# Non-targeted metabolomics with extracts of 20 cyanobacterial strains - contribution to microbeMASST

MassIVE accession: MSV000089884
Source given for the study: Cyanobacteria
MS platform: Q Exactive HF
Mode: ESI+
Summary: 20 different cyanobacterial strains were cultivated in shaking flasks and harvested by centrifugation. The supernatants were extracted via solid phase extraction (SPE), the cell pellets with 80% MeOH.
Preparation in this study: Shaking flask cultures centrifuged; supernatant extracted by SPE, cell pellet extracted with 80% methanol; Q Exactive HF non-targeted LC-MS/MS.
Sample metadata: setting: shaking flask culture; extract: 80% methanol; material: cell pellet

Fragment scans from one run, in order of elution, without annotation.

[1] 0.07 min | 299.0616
> 50 %	285.028
20–50 %	269.000, 91.058, 73.047
5–20 %	299.062

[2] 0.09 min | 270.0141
> 50 %	267.997, 255.961, 91.057, 73.047
20–50 %	224.985, 211.772, 171.125, 161.820, 92.057, 74.898

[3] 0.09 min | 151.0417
> 50 %	151.042, 91.058
20–50 %	109.102, 95.086, 93.055, 93.037, 81.070, 75.044, 75.027, 73.048

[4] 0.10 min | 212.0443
> 50 %	212.046
20–50 %	144.886, 104.995, 80.871

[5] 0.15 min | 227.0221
> 50 %	221.322
20–50 %	110.263, 93.864, 75.583, 69.071, 61.290, 60.754, 60.747, 57.474

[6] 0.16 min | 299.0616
> 50 %	285.029
20–50 %	268.997, 91.058
5–20 %	283.048

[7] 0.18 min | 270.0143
> 50 %	267.998, 224.988, 91.057, 73.047
20–50 %	256.135, 228.845, 161.876

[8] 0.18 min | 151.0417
> 50 %	151.041, 95.086, 93.054, 91.057, 73.047
20–50 %	123.081, 93.037, 81.070, 75.044, 67.055

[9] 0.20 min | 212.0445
> 50 %	212.047, 123.142
20–50 %	175.934

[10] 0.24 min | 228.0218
> 50 %	116.108, 100.880

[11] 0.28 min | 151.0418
> 50 %	151.042
20–50 %	109.101, 109.065, 95.086, 93.055, 93.037, 91.057, 77.024, 75.044, 73.047

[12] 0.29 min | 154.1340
> 50 %	149.972, 131.961, 130.982
20–50 %	148.974, 116.967
5–20 %	130.963, 109.989, 109.959, 69.962, 68.943

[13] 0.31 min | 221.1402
> 50 %	91.058, 73.047
≤ 5 %	217.949, 207.033, 193.159, 175.148, 121.065, 114.073, 111.081, 75.027

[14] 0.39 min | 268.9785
> 50 %	268.978
≤ 5 %	267.000, 217.867, 161.205, 140.048, 108.137, 73.047, 59.993, 54.971

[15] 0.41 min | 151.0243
> 50 %	151.024, 95.086
20–50 %	123.117, 123.044, 117.967, 116.967, 109.065, 95.050, 81.070, 67.055

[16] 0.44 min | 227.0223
> 50 %	227.021
5–20 %	224.222, 216.889, 210.990, 86.097

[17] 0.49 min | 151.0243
> 50 %	151.024, 95.086
20–50 %	123.080, 117.966, 109.101, 109.065, 95.049, 81.070, 67.055
5–20 %	105.071

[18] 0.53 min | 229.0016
> 50 %	229.001
5–20 %	221.271, 171.819, 98.887
≤ 5 %	75.033

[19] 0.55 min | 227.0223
> 50 %	227.021
5–20 %	210.991, 123.067, 90.977, 86.097, 70.912, 60.066

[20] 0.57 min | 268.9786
> 50 %	268.978
≤ 5 %	266.999, 254.960, 73.047

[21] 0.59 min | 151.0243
> 50 %	151.024
20–50 %	123.081, 117.966, 109.101, 109.065, 105.070, 95.086, 81.070, 67.055

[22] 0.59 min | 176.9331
> 50 %	176.933, 171.996, 59.050
20–50 %	167.055, 159.117, 149.023, 146.960, 131.086, 128.951, 121.101

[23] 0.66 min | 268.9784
> 50 %	268.978
≤ 5 %	254.961, 200.019, 69.071, 57.071

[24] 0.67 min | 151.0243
> 50 %	151.024
20–50 %	123.081, 117.966, 109.065, 95.086, 79.055
5–20 %	109.101, 95.050, 81.070, 69.926

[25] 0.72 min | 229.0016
> 50 %	229.001
5–20 %	221.257, 193.886, 111.037, 109.861
≤ 5 %	195.825, 154.065, 119.106, 118.947

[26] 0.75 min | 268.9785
> 50 %	268.978
≤ 5 %	266.997, 224.240, 85.939, 51.073, 51.029

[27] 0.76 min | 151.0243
> 50 %	151.025
20–50 %	128.019, 123.082, 117.967, 105.070, 95.086, 81.071
5–20 %	109.101, 107.086, 95.049

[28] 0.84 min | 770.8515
> 50 %	226.951, 158.964, 90.977
5–20 %	362.926
≤ 5 %	430.914, 294.939

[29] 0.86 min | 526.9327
> 50 %	365.105, 90.977
20–50 %	254.983, 186.996, 158.964, 119.008
5–20 %	347.095, 303.317, 226.951, 203.053

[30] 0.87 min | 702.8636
> 50 %	226.952, 158.964, 90.977
5–20 %	362.926
≤ 5 %	430.912, 294.939
